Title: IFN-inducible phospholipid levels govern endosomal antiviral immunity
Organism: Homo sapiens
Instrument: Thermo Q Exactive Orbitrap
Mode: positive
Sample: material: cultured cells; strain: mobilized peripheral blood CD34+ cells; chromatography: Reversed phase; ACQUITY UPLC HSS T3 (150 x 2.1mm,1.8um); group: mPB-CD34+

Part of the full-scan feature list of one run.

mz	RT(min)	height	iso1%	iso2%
600.468	5.78	1.0e5	37	-
834.615	5.78	2.7e4	43	-
185.173	5.78	6.7e3	-	-
204.175	5.78	6.6e3	-	-
514.423	5.78	6.5e3	-	-
414.321	5.79	1.2e5	-	-
502.293	5.79	1.1e5	27	-
397.295	5.79	2.7e4	27	-
227.201	5.79	1.3e4	-	-
604.442	5.79	1.0e4	-	-
204.940	5.79	8.2e3	-	-
370.332	5.79	7.9e3	-	-
455.348	5.82	1.3e5	32	-
419.277	5.82	3.9e4	-	-
484.400	5.82	1.9e4	-	-
618.421	5.82	7.7e3	-	-
239.942	5.82	7.1e3	-	-
185.201	5.82	6.5e3	-	-
478.293	5.82	2.5e4	-	-
560.416	5.82	8.7e3	-	-
225.185	5.82	7.0e3	-	-
197.192	5.85	1.7e4	-	-
730.567	5.85	9.2e3	-	-
132.122	5.85	7.1e3	-	-
790.589	5.85	4.8e4	39	-
835.549	5.85	9.2e3	-	-
227.128	5.85	9.2e3	-	-
314.269	5.85	8.2e3	-	-
384.334	5.85	7.8e3	-	-
295.227	5.85	7.5e3	-	-
791.524	5.88	1.2e4	122	-
502.342	5.88	1.1e4	-	-
235.250	5.88	1.1e4	-	-
156.079	5.88	8.8e3	-	-
132.096	5.88	8.6e3	-	-
509.416	5.88	6.9e3	-	-
466.176	5.88	6.8e3	-	-
302.306	5.88	4.3e4	18	-
197.211	5.88	1.6e4	-	-
375.251	5.88	1.1e4	-	-
216.091	5.88	1.0e4	-	-
199.169	5.88	1.0e4	-	-
814.038	5.88	1.0e4	-	-
259.097	5.88	9.7e3	-	-
285.226	5.88	7.1e3	-	-
746.562	5.91	6.4e4	48	13
496.340	5.91	5.1e4	-	-
370.295	5.91	4.8e4	22	-
132.133	5.91	2.4e4	-	-
167.034	5.91	8.4e3	-	-
362.957	5.91	6.9e3	-	-
628.959	5.91	6.6e3	-	-
813.536	5.94	1.0e4	-	-
188.144	5.94	8.2e3	-	-
474.268	5.94	6.8e3	-	-
411.322	5.94	4.9e4	-	-
197.192	5.94	1.7e4	-	-
769.511	5.94	1.4e4	86	-
747.497	5.94	1.2e4	90	-
181.033	5.94	8.3e3	-	-
169.164	5.94	7.4e3	-	-
232.145	5.94	6.9e3	-	-
196.181	5.94	6.9e3	-	-
475.298	5.97	7.1e4	30	-
155.148	5.97	2.3e4	-	-
197.192	5.97	2.1e4	-	-
141.133	5.97	1.6e4	-	-
141.527	5.97	1.5e4	-	-
703.472	5.97	1.0e4	-	-
141.146	5.97	8.8e3	-	-
223.154	5.97	7.5e3	-	-
369.429	5.97	7.1e3	-	-
702.536	5.97	1.0e5	38	9
492.324	5.97	4.6e4	-	-
491.292	5.97	2.8e4	-	-
533.349	5.97	1.5e4	-	-
632.437	5.97	1.3e4	-	-
163.123	5.97	8.5e3	-	-
516.389	5.97	8.4e3	-	-
183.102	5.97	7.5e3	-	-
283.226	5.97	6.7e3	-	-
343.296	5.97	6.6e3	-	-
660.516	6.00	1.4e4	-	-
151.123	6.00	7.8e3	-	-
155.208	6.00	7.1e3	-	-
426.369	6.00	1.9e4	-	-
250.251	6.00	8.6e3	-	-
127.087	6.00	8.1e3	-	-
257.267	6.00	7.2e3	-	-
195.088	6.00	6.6e3	-	-
211.194	6.03	7.1e3	-	-
328.321	6.03	2.8e4	-	-
473.345	6.03	2.0e4	-	-
725.485	6.03	1.9e4	58	-
326.269	6.03	1.1e4	-	-
470.369	6.03	7.6e3	-	-
368.292	6.03	7.6e3	-	-
175.985	6.03	6.8e3	-	-
177.139	6.03	6.7e3	-	-
213.185	6.03	6.4e3	-	-
526.315	6.06	2.1e4	-	-
703.973	6.06	1.1e4	-	-
127.127	6.06	1.1e4	-	-
427.305	6.06	8.6e3	-	-
399.358	6.06	9.2e4	22	-
457.412	6.06	2.3e4	-	-
127.126	6.06	1.7e4	-	-
198.199	6.06	1.5e4	-	-
296.295	6.06	1.3e4	-	-
363.955	6.06	8.4e3	-	-
244.191	6.06	6.8e3	-	-
542.443	6.06	6.7e3	-	-
238.228	6.09	7.0e3	-	-
167.034	6.09	6.5e3	-	-
681.458	6.09	1.3e4	55	-
480.335	6.09	9.3e3	-	-
788.610	6.09	9.1e3	-	-
594.377	6.12	1.4e4	-	-
171.113	6.12	6.8e3	-	-
227.212	6.12	6.4e3	-	-
465.390	6.12	3.1e4	-	-
199.208	6.12	2.0e4	-	-
237.138	6.12	8.5e3	-	-
300.202	6.12	6.6e3	-	-
429.319	6.15	3.3e4	-	-
518.322	6.15	1.5e4	-	-
407.337	6.15	1.5e4	-	-
132.181	6.15	9.1e3	-	-
302.974	6.15	8.2e3	-	-
182.165	6.15	7.0e3	-	-
522.356	6.16	5.5e4	-	-
195.138	6.16	7.9e3	-	-
172.170	6.16	7.7e3	-	-
340.394	6.16	7.1e3	-	-
168.113	6.16	6.9e3	-	-
128.954	6.18	4.4e4	-	-
129.102	6.18	1.4e4	-	-
433.332	6.18	7.3e3	-	-
197.154	6.19	1.0e4	-	-
225.149	6.19	7.9e3	-	-
192.138	6.19	7.8e3	-	-
230.140	6.19	7.7e3	-	-
185.129	6.19	6.8e3	-	-
470.369	6.19	6.7e3	-	-
141.133	6.21	1.4e4	-	-
848.630	6.21	1.4e4	-	-
283.227	6.21	6.9e3	-	-
646.452	6.22	8.7e3	-	-
591.387	6.22	8.5e3	-	-
362.957	6.22	7.7e3	-	-
136.087	6.22	6.5e3	-	-
380.337	6.25	6.2e4	21	-
421.364	6.25	4.8e4	24	-
363.311	6.25	4.3e4	-	-
385.292	6.25	2.5e4	-	-
343.296	6.25	6.9e3	-	-
441.321	6.27	2.3e4	-	-
127.128	6.27	1.1e4	-	-
169.177	6.27	8.6e3	-	-
476.358	6.28	2.8e4	42	-
454.293	6.28	2.7e4	-	-
804.604	6.28	2.7e4	39	-
247.004	6.28	8.9e3	-	-
185.201	6.28	8.5e3	-	-
288.254	6.28	7.8e3	-	-
285.226	6.28	7.2e3	-	-
252.228	6.28	6.7e3	-	-
166.123	6.28	6.6e3	-	-
421.271	6.30	1.4e4	-	-
547.361	6.30	1.1e4	-	-
531.387	6.30	9.6e3	-	-
392.288	6.30	7.7e3	-	-
480.309	6.31	1.8e4	47	-
214.180	6.31	8.7e3	-	-
210.197	6.31	7.5e3	-	-
225.185	6.31	7.0e3	-	-
425.375	6.33	4.1e4	-	-
244.933	6.34	1.2e4	-	-
598.452	6.34	8.2e3	-	-
760.578	6.37	4.5e4	39	-
251.047	6.37	3.8e4	-	-
336.311	6.37	2.2e4	-	-
282.279	6.37	1.7e4	-	-
450.277	6.37	1.1e4	-	-
421.225	6.37	1.0e4	-	-
184.889	6.37	9.1e3	-	-
230.140	6.37	8.2e3	-	-
319.285	6.39	2.9e4	-	-
377.338	6.39	2.2e4	-	-
572.371	6.39	1.7e4	-	-
249.243	6.39	7.7e3	-	-
132.133	6.40	2.5e4	-	-
503.335	6.40	1.6e4	-	-
337.330	6.40	1.5e4	-	-
384.358	6.40	1.1e4	-	-
238.228	6.40	8.7e3	-	-
189.139	6.40	7.8e3	-	-
362.957	6.40	7.6e3	-	-
155.101	6.40	7.5e3	-	-
155.107	6.40	6.8e3	-	-
